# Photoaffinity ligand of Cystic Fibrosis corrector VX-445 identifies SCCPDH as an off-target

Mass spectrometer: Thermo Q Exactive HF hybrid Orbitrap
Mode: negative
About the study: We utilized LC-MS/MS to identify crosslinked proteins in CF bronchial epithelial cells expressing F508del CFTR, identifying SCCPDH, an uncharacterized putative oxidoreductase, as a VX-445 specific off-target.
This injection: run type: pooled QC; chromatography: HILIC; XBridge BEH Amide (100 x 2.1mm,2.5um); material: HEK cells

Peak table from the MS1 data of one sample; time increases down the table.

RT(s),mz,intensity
86,740.548,1.7e5
86,178.880,1.1e5
86,170.985,9.7e4
86,278.995,8.2e4
86,180.878,5.7e4
86,430.990,4.7e4
86,287.114,3.7e4
86,280.992,3.1e4
86,160.062,2.7e4
86,203.092,2.5e4
86,360.973,3.8e4
86,354.993,3.6e4
86,483.903,3.2e4
86,747.520,3.1e4
86,539.956,2.9e4
87,173.081,2.5e5
87,271.013,1.5e5
87,377.003,1.2e5
87,171.066,6.2e4
87,200.129,4.9e4
87,303.003,3.4e4
87,365.024,2.7e4
87,243.018,1.6e5
87,144.991,6.0e4
87,290.023,4.3e4
87,291.021,2.8e4
87,223.020,2.5e4
87,213.025,1.9e5
87,259.119,8.2e4
87,261.134,5.5e4
87,229.108,4.1e4
87,127.076,3.1e4
87,155.873,1.3e5
87,797.606,6.7e4
87,802.563,5.7e4
87,302.005,5.0e4
87,244.018,3.1e4
87,714.509,3.0e4
87,251.002,2.6e4
88,776.547,9.5e4
88,358.010,8.6e4
88,371.059,5.9e4
88,136.862,3.5e4
88,228.966,3.3e4
88,447.011,2.5e4
88,509.007,2.2e5
88,359.008,7.4e4
88,572.385,6.9e4
88,255.088,5.9e4
88,463.022,5.2e4
88,157.872,4.1e4
88,513.019,4.0e4
88,409.273,4.0e4
88,585.006,3.7e4
88,568.363,3.5e4
88,378.003,2.9e4
88,566.311,2.9e4
88,485.338,2.0e5
88,506.289,2.0e5
88,540.331,1.4e5
88,566.347,9.5e4
88,528.273,9.1e4
88,483.152,7.6e4
88,552.274,7.5e4
88,594.342,6.9e4
88,538.316,5.7e4
88,511.183,4.7e4
88,409.236,4.4e4
88,304.964,3.4e4
88,452.278,3.3e4
88,287.084,3.3e4
88,499.004,3.1e4
88,527.035,3.1e4
88,441.020,3.1e4
88,568.326,2.9e4
88,747.568,2.9e4
88,491.017,2.9e4
88,395.257,2.8e4
88,531.010,2.7e4
88,480.310,2.7e4
88,443.016,2.6e4
88,281.013,2.6e4
88,214.025,2.6e4
88,302.985,2.4e5
88,207.012,1.7e5
88,167.019,1.2e5
88,391.289,9.2e4
88,241.072,6.1e4
88,481.013,5.3e4
88,303.984,4.5e4
88,249.078,4.1e4
88,554.290,4.0e4
88,694.432,3.8e4
88,364.995,3.7e4
88,466.997,3.6e4
88,507.038,3.6e4
88,304.982,3.4e4
88,210.884,3.3e4
88,530.289,3.2e4
88,750.530,3.2e4
88,247.810,2.5e4
88,415.005,2.5e4
89,137.024,1.9e5
89,224.803,1.3e5
89,186.113,1.1e5
89,362.952,7.9e4
89,93.034,7.0e4
89,199.170,6.8e4
89,509.288,6.5e4
89,449.007,6.4e4
89,316.739,5.1e4
89,226.978,4.4e4
89,526.352,3.8e4
89,495.029,3.8e4
89,477.038,3.5e4
89,409.014,3.0e4
89,444.995,2.9e4
89,475.022,2.8e4
89,434.989,1.2e5
89,417.000,6.6e4
89,171.011,5.9e4
89,478.258,5.7e4
89,136.862,5.5e4
89,478.294,5.4e4
89,185.027,5.0e4
89,427.005,4.3e4
89,285.126,3.8e4
89,173.046,3.1e4
89,541.014,3.0e4
89,477.001,2.9e4
89,397.014,2.8e4
89,115.076,7.4e4
89,431.016,6.9e4
89,226.801,5.9e4
89,413.025,5.4e4
89,445.032,5.0e4
89,597.305,4.7e4
89,123.901,3.5e4
89,96.970,3.5e4
89,159.066,2.3e5
89,524.300,6.9e4
89,199.007,4.3e4
90,126.904,1.0e5
90,399.010,8.7e4
90,367.003,8.3e4
90,381.019,6.0e4
90,145.086,4.0e4
90,365.008,2.5e4
90,599.321,1.5e5
90,307.112,7.2e4
90,226.987,6.8e4
90,384.994,5.9e4
90,394.999,4.1e4
90,459.011,3.4e4
90,382.999,3.0e4
90,362.992,3.0e4
90,363.029,2.7e4
90,302.991,2.5e4
90,346.997,2.6e4
91,115.039,6.2e4
91,349.013,4.9e4
91,334.998,4.4e4
91,133.991,2.6e4
91,106.040,7.2e4
91,173.926,2.5e4
92,127.000,2.9e4
92,165.019,1.4e5
93,201.076,6.7e4
93,121.029,4.9e4
94,162.838,6.0e4
94,160.841,6.7e4
94,106.040,1.2e5
95,143.071,7.8e4
95,145.050,2.3e5
95,101.060,2.7e4
96,98.025,2.7e4
96,157.050,3.9e4
98,106.041,1.6e5
99,383.015,3.7e4
100,117.055,2.3e5
100,101.024,1.7e5
100,241.989,3.3e4
100,387.026,4.2e4
100,131.071,2.1e5
100,106.041,1.6e5
100,164.035,7.0e4
101,186.998,3.3e4
101,415.021,2.9e4
101,700.530,2.8e4
101,245.103,1.7e5
101,165.055,3.2e4
102,100.933,9.2e4
102,805.582,7.4e4
102,301.012,2.6e4
102,385.010,2.5e4
102,742.541,5.2e4
102,465.018,3.7e4
102,243.078,3.7e4
102,185.962,2.9e4
102,174.998,2.6e4
103,830.594,5.5e4
103,716.525,5.4e4
103,172.097,3.5e4
103,353.004,2.7e4
103,804.578,1.3e5
103,73.029,8.6e4
103,71.014,4.9e4
103,358.995,3.4e4
103,106.040,1.7e5
103,144.923,3.2e4
103,134.046,1.0e5
103,305.023,3.6e4
103,831.597,3.2e4
104,273.017,5.5e4
104,341.004,6.3e4
104,351.009,5.0e4
104,336.993,3.5e4
104,154.992,3.3e4
104,215.092,3.9e4
104,187.061,1.4e5
104,245.084,5.3e4
104,219.087,3.3e4
105,231.081,4.5e4
105,203.092,3.8e4
105,289.012,2.5e4
105,243.087,3.5e4
105,273.098,3.1e4
105,231.087,4.4e4
105,136.862,3.5e4
105,323.107,3.2e4
105,286.996,3.0e4
105,321.018,2.9e4
105,83.025,1.9e5
105,87.045,6.5e4
105,145.051,4.7e4
105,199.007,4.6e4
105,229.072,3.1e4
105,125.060,3.0e4
106,129.019,1.1e5
106,211.105,3.9e4
106,337.029,3.4e4
106,302.985,1.0e5
106,437.023,4.5e4
106,99.045,3.3e4
106,302.991,3.2e4
106,413.025,2.7e4
106,171.011,1.0e5
106,115.003,1.0e5
106,281.070,9.8e4
106,513.176,9.7e4
106,503.194,8.4e4
106,146.057,7.8e4
106,553.213,7.4e4
106,202.087,6.6e4
106,356.972,3.5e4
106,248.095,3.3e4
106,782.640,3.1e4
106,248.999,2.6e4
106,490.188,2.0e5
106,246.091,8.6e4
106,345.018,7.6e4
106,747.568,6.6e4
106,285.000,5.3e4
106,246.083,4.8e4
106,267.075,4.3e4
106,440.998,2.6e4
107,187.941,8.5e4
107,317.007,5.3e4
107,246.093,5.2e4
107,232.932,4.2e4
107,136.862,3.9e4
107,299.016,3.5e4
107,567.097,3.1e4
107,308.089,3.0e4
107,759.278,2.9e4
107,419.032,2.8e4
107,246.043,2.6e4
107,506.289,7.9e4
107,267.010,4.6e4
107,235.003,3.7e4
107,432.027,3.6e4
107,188.998,3.6e4
107,96.960,3.3e4
107,791.215,3.3e4
107,124.991,3.3e4
107,514.180,2.8e4
107,417.017,2.6e4
107,283.067,3.4e4
107,84.951,3.1e4
107,391.024,2.9e4
108,106.041,7.3e4
108,331.023,3.2e4
108,526.166,3.0e4
108,303.007,2.9e4
108,313.081,7.1e4
108,247.100,4.9e4
108,252.994,3.0e4
108,220.987,2.5e4
108,82.954,8.4e4
108,303.984,2.6e4
108,180.033,3.9e4
108,153.981,3.1e4
109,226.987,7.0e4
109,170.987,6.2e4
109,415.100,2.7e4
109,142.992,2.6e4
109,438.167,5.9e4
109,280.974,3.4e4
109,204.981,3.2e4
109,487.020,3.6e4
109,375.156,3.2e4
110,116.928,1.5e5
110,136.862,4.7e4
110,170.045,3.2e4
110,354.052,5.9e4
111,106.041,2.4e5
111,215.005,8.6e4
111,150.988,4.6e4
111,189.076,3.0e4
111,168.999,1.3e5
111,144.066,4.9e4
112,162.838,4.5e4
112,160.841,4.4e4
112,342.088,4.4e4
113,187.860,1.1e5
113,189.858,6.8e4
113,141.867,3.7e4
113,197.807,7.0e4
113,199.805,3.5e4
114,195.810,4.8e4
114,173.045,4.5e4
114,201.996,5.1e4
115,132.867,1.8e5
115,308.089,2.6e4
115,110.975,2.4e5
115,296.930,2.5e4
116,103.920,1.8e5
116,178.050,7.7e4
116,254.990,2.5e4
116,99.009,1.6e5
116,195.953,4.2e4
116,236.093,8.1e4
116,171.066,1.7e5
116,158.081,1.1e5
116,245.903,7.7e4
116,233.934,7.4e4
116,127.076,5.3e4
116,165.018,5.2e4
117,216.944,6.2e4
117,300.926,2.9e4
117,161.913,9.3e4
117,298.930,6.3e4
117,110.975,2.4e5
117,134.894,3.6e4
117,241.906,2.9e4
118,299.088,2.6e4
118,89.024,1.4e5
118,103.920,2.1e5
118,136.862,4.4e4
118,500.999,2.5e4
118,165.019,8.9e4
118,231.943,4.8e4
118,149.912,3.9e4
118,121.029,2.7e4
119,93.046,1.5e5
119,249.892,8.2e4
119,295.922,2.6e4
119,497.168,5.3e4
119,186.905,3.5e4
119,159.886,5.5e4
119,197.906,3.5e4
119,246.891,3.2e4
119,112.985,2.3e5
119,244.897,1.6e5
119,247.898,5.3e4
119,124.983,2.6e4
119,281.005,2.5e4
120,248.922,1.2e5
120,246.895,1.0e5
120,239.903,2.3e5
120,106.041,1.2e5
120,213.916,7.5e4
120,115.920,3.9e4
120,242.896,3.8e4
120,244.903,3.0e4
120,240.902,2.5e5
120,103.920,2.3e5
120,245.903,1.1e5
120,193.910,4.0e4
120,265.912,3.2e4
120,336.879,2.9e4
120,242.899,9.2e4
121,243.892,4.5e4
121,243.893,3.5e4
121,241.892,2.8e4
121,209.949,3.6e4
121,316.921,3.2e4
121,590.381,4.2e4
122,212.884,2.9e4
122,243.908,4.2e4
